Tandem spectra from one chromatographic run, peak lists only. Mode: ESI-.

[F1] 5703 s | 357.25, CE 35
[
341.28 18
339.25 100
325.30 2
323.28 7
321.33 2
315.27 4
313.24 3
299.31 6
297.39 4
295.20 3
285.24 5
271.19 5
263.30 3
257.05 3
243.25 4
229.06 5
226.99 3
215.16 3
201.15 3
171.12 2
]

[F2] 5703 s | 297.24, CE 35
[
281.95 5
281.08 12
279.24 48
265.07 4
261.81 10
253.31 100
237.25 7
235.41 2
225.28 5
213.18 3
212.15 2
183.94 4
183.05 29
]

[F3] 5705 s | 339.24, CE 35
[
323.29 15
322.10 2
321.26 100
311.21 4
303.22 2
295.22 5
275.34 2
271.24 25
245.33 3
198.10 3
197.07 9
184.02 5
182.96 30
170.15 3
]

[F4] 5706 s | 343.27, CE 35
[
343.28 3
327.39 8
325.31 100
315.20 2
311.22 7
285.38 2
263.33 2
]

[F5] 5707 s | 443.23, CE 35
[
426.22 5
425.29 55
424.31 32
415.76 6
408.56 8
407.34 34
402.18 4
398.85 26
397.31 19
389.38 42
388.22 24
387.30 100
383.17 10
375.45 8
374.09 6
370.52 6
359.84 7
355.50 10
353.33 45
337.30 6
335.18 8
327.63 4
317.25 8
313.44 6
295.25 7
293.27 12
283.25 12
281.26 7
277.26 8
257.54 4
216.12 6
195.98 5
183.05 9
175.60 6
159.88 5
145.08 9
]

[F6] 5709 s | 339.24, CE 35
[
323.44 12
322.74 5
321.25 100
311.30 6
295.14 7
293.09 3
275.38 2
271.25 26
184.02 4
183.03 30
170.08 2
]

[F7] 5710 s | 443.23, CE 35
[
425.20 25
424.16 9
407.25 8
406.53 10
405.47 4
400.37 4
399.32 3
398.38 4
390.29 5
389.39 9
388.52 11
387.36 100
385.17 6
383.54 5
375.10 21
373.54 4
369.31 3
355.24 10
353.41 35
337.32 8
335.42 5
310.34 3
301.05 6
293.10 8
277.23 8
261.18 4
259.54 4
255.21 5
253.41 8
251.28 6
245.19 4
217.06 4
213.06 3
201.33 5
196.80 5
150.88 4
]

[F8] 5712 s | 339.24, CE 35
[
339.40 2
323.35 17
321.25 100
296.58 2
295.34 8
285.23 2
275.39 7
271.34 32
239.19 2
196.96 6
183.94 4
183.05 33
169.97 3
]

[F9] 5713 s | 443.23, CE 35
[
428.51 10
425.29 48
415.29 10
407.14 16
406.30 13
399.39 17
398.65 11
389.39 26
388.33 37
387.40 100
385.34 29
380.56 9
375.12 27
355.30 10
353.36 53
351.27 5
343.14 10
339.15 14
337.37 20
335.26 11
321.39 6
315.16 5
313.33 11
311.20 11
293.09 8
283.34 6
266.16 5
253.22 5
249.21 14
242.98 11
229.15 7
227.17 8
183.16 5
181.21 5
178.68 15
168.93 6
]

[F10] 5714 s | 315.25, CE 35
[
297.25 100
253.34 45
251.39 10
193.05 5
]

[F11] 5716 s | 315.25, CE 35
[
297.24 100
279.45 5
271.32 4
270.34 4
269.22 8
257.11 3
255.09 7
253.26 40
251.23 2
197.11 3
]

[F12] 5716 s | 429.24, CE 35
[
414.12 10
413.29 9
411.48 100
410.58 36
399.25 11
397.37 6
394.07 6
393.21 8
391.29 6
384.95 36
382.94 7
371.38 6
370.53 21
369.30 14
367.59 20
365.10 10
353.26 6
341.42 79
340.80 23
339.23 31
335.97 6
325.36 13
312.80 7
306.75 9
300.93 5
298.35 9
287.05 15
285.33 15
281.41 7
277.23 5
275.38 5
265.47 15
263.29 20
154.80 12
143.84 6
126.71 10
]

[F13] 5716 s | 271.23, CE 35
[
254.26 100
243.87 4
242.14 17
241.10 5
237.14 19
236.53 12
229.19 5
227.94 33
226.22 41
210.26 4
201.07 11
198.28 18
183.24 11
116.79 13
]

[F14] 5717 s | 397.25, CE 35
[
382.47 4
380.12 3
379.35 100
369.32 7
361.38 16
359.36 9
354.05 6
353.14 33
351.55 3
343.31 61
339.38 20
337.47 11
335.54 12
333.29 3
329.33 28
325.24 15
319.57 10
313.41 3
311.32 14
303.55 4
298.25 2
297.20 6
295.32 6
294.02 3
292.61 8
285.06 3
283.37 3
277.38 9
]

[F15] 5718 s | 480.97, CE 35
[
465.34 7
463.54 6
462.83 69
455.51 8
450.15 4
449.45 20
448.80 5
446.91 8
445.30 3
441.83 6
437.32 17
435.34 5
434.44 2
430.75 6
423.26 3
421.17 9
419.28 18
413.11 4
408.22 4
399.00 3
385.23 11
352.36 7
340.12 5
338.98 3
331.96 3
331.10 100
295.85 6
282.07 10
281.14 90
230.98 10
229.10 5
221.32 4
219.05 42
214.66 7
211.01 3
169.01 36
]

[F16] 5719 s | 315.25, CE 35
[
297.23 100
271.13 9
269.00 2
257.23 3
255.30 3
253.23 45
]

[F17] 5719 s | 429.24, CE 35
[
414.30 5
413.11 6
412.29 14
411.17 100
397.99 7
392.88 12
387.39 3
385.73 5
385.12 26
382.93 20
371.16 5
369.56 9
357.38 9
349.30 4
343.42 6
341.44 52
339.38 43
329.03 3
327.32 6
325.46 21
310.92 8
301.32 7
298.43 2
297.59 7
275.18 14
274.04 4
255.05 4
245.07 6
241.25 4
226.08 5
211.29 10
197.03 5
175.92 4
161.02 5
152.93 6
143.67 9
]

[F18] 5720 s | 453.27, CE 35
[
447.62 2
435.99 2
435.11 8
409.63 2
407.34 100
406.32 3
350.24 3
200.78 2
]

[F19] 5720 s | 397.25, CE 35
[
380.08 65
379.28 74
368.91 32
367.33 27
361.58 29
355.36 21
353.18 16
343.26 43
341.05 19
339.22 100
337.31 36
335.43 48
333.23 8
329.30 33
317.59 9
311.21 13
299.06 21
295.21 14
293.81 6
273.44 17
269.33 5
267.19 26
266.02 4
242.87 7
242.20 10
229.23 8
227.28 7
181.11 12
151.08 12
]

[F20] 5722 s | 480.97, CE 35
[
463.46 23
462.77 26
460.34 3
450.75 2
449.55 9
447.41 2
445.31 4
442.26 6
437.32 11
436.34 19
434.40 9
421.75 4
419.83 6
416.20 2
411.22 3
409.44 2
396.21 3
395.13 3
385.46 3
339.37 8
331.09 66
326.17 4
282.02 6
281.00 100
275.24 3
232.75 6
230.85 2
219.17 16
217.05 3
213.03 5
210.03 2
170.07 2
168.93 41
142.99 7
136.86 3
]

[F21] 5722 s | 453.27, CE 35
[
439.02 2
435.30 10
415.08 4
409.35 4
407.27 100
391.34 6
200.91 3
]

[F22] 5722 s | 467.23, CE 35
[
452.35 2
451.41 4
450.27 29
449.33 100
423.42 2
421.17 5
405.48 2
194.87 2
]

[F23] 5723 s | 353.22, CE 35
[
337.29 14
336.19 3
335.20 100
321.10 2
318.00 3
316.21 2
311.37 4
309.35 8
308.45 3
307.19 3
292.95 4
285.19 5
283.42 3
271.20 3
259.27 13
]

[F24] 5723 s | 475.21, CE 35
[
460.45 10
459.80 15
458.85 21
458.03 67
457.06 100
455.16 7
447.09 26
439.04 26
433.20 25
432.23 11
431.53 30
430.71 42
429.31 34
421.22 37
417.40 8
416.54 21
415.38 18
412.36 15
407.25 21
406.51 28
403.35 18
402.70 17
387.52 7
357.01 7
347.20 9
329.21 18
319.28 8
271.20 15
239.30 7
235.05 9
226.92 7
224.95 13
211.15 12
209.02 11
185.42 9
152.92 29
]

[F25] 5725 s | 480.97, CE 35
[
481.01 4
465.32 4
463.28 52
462.53 14
452.65 3
449.84 4
449.10 3
445.29 5
441.20 4
437.48 14
436.32 4
435.38 26
434.60 24
418.00 5
413.17 13
406.17 3
399.37 6
393.23 3
386.19 5
367.30 5
354.19 4
331.06 75
328.46 3
281.12 100
269.15 7
266.26 4
261.04 4
256.38 3
255.34 8
233.10 5
232.02 3
231.06 8
219.02 27
209.56 3
185.14 3
168.90 39
]

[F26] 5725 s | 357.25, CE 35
[
342.19 3
341.13 25
339.29 100
323.31 4
315.35 4
313.28 3
311.10 4
299.26 5
297.35 6
285.37 4
271.34 4
263.48 5
257.28 2
255.23 2
243.24 4
229.14 4
217.02 2
215.08 6
203.18 2
201.16 5
199.17 3
187.06 4
]

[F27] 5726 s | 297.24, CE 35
[
297.19 3
282.11 10
281.06 46
280.03 3
279.25 60
269.25 3
266.11 3
265.18 15
261.88 19
253.31 100
251.29 3
237.28 2
233.23 3
225.31 5
196.92 4
184.09 5
183.04 30
155.11 2
]

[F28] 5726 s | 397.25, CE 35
[
390.09 11
382.19 3
381.15 5
379.53 54
378.40 15
377.31 8
369.31 16
361.91 11
361.22 13
357.16 8
355.26 6
353.38 85
351.01 11
343.35 100
339.21 21
338.12 4
337.32 24
335.57 15
333.24 5
329.34 30
325.29 35
306.96 8
302.15 7
301.39 5
295.35 6
289.31 3
249.57 4
239.16 4
229.16 3
166.93 6
153.05 4
130.72 4
]

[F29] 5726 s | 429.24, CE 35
[
421.04 8
414.33 8
413.17 11
411.57 26
410.92 79
401.38 16
399.27 8
394.27 5
393.22 16
392.31 13
388.88 10
387.64 8
385.89 28
385.16 9
383.69 23
372.31 26
371.09 25
367.27 6
357.48 8
355.38 26
343.29 31
341.27 80
339.32 100
337.23 5
331.42 9
325.41 28
321.25 12
313.29 6
311.12 7
263.64 6
223.07 8
216.83 6
201.00 9
185.03 9
155.16 6
130.82 10
]

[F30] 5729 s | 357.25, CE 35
[
341.33 17
339.27 100
323.40 8
321.31 2
315.37 3
313.12 2
299.30 3
297.09 3
295.34 2
285.44 5
273.36 2
271.18 8
269.31 3
263.28 2
259.13 5
257.34 3
243.29 4
231.08 3
229.22 3
215.13 4
199.05 4
]

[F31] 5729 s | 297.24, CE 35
[
297.25 2
282.09 9
281.02 58
279.22 50
265.02 16
261.86 18
254.31 2
253.27 100
237.22 3
225.18 12
197.08 3
183.97 8
183.01 23
]

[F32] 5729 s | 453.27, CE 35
[
436.00 2
435.03 11
409.07 6
407.36 100
395.10 2
200.89 5
]

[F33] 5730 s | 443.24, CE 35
[
428.65 6
427.58 8
425.24 79
423.80 3
415.66 7
408.29 9
407.23 12
406.45 7
405.00 4
400.22 6
399.23 7
397.53 15
389.38 35
388.34 26
387.31 100
385.59 6
383.42 10
374.97 17
355.35 23
353.38 32
337.47 8
335.32 14
330.82 5
328.37 5
321.29 4
300.62 4
297.21 8
295.19 4
292.84 9
283.20 7
277.31 7
259.44 4
239.29 5
223.27 7
217.18 7
178.87 3
]

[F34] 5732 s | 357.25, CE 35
[
341.26 20
339.27 100
323.32 7
321.27 4
299.28 7
297.27 5
295.29 2
285.21 8
283.17 2
273.20 2
271.28 4
263.21 4
259.30 2
257.20 4
255.33 3
229.21 3
217.21 3
212.90 3
199.24 3
187.13 5
171.10 4
]

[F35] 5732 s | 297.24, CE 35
[
282.05 5
281.12 35
279.27 68
269.49 2
266.08 4
265.10 7
261.90 17
254.32 3
253.27 100
251.03 4
239.35 3
237.29 3
233.26 4
229.10 2
226.00 2
225.24 17
213.27 3
197.93 4
197.09 5
184.08 6
182.99 34
]

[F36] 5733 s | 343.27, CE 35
[
343.24 2
327.39 10
325.30 100
311.26 9
298.85 3
281.34 3
271.24 2
211.09 3
]

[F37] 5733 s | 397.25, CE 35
[
397.08 6
381.38 27
380.09 47
379.31 90
377.43 5
367.04 9
361.17 23
360.19 12
358.78 18
354.34 10
353.35 56
351.11 10
343.34 100
341.53 18
339.22 53
335.40 39
331.08 10
330.46 5
329.13 27
325.35 35
323.50 26
322.38 10
317.76 9
313.65 17
309.43 4
303.19 12
302.10 5
299.26 11
298.11 11
293.40 4
283.29 7
267.07 6
251.04 5
245.31 45
171.23 4
153.21 6
]

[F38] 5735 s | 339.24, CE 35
[
339.37 4
323.27 15
321.96 3
321.22 100
311.41 3
295.20 7
275.39 3
271.36 30
245.36 4
184.05 4
183.08 29
]

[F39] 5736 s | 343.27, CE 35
[
327.33 10
325.30 100
311.27 16
]

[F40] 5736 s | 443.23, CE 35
[
428.44 6
426.22 6
425.14 100
407.34 15
406.16 12
401.36 10
399.39 33
398.46 8
397.54 12
389.52 27
388.35 41
387.48 96
385.35 16
383.63 6
381.17 9
380.46 7
374.80 10
355.02 12
353.30 24
350.11 7
349.48 9
343.32 8
341.34 11
337.42 9
335.45 24
323.37 9
313.38 8
295.30 10
287.47 7
277.35 15
259.26 15
225.47 12
181.07 7
179.03 12
176.78 8
147.06 7
]

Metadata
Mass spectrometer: LTQ-FT (Thermo Fisher Scientific)
Sample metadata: a blank or control run
Title: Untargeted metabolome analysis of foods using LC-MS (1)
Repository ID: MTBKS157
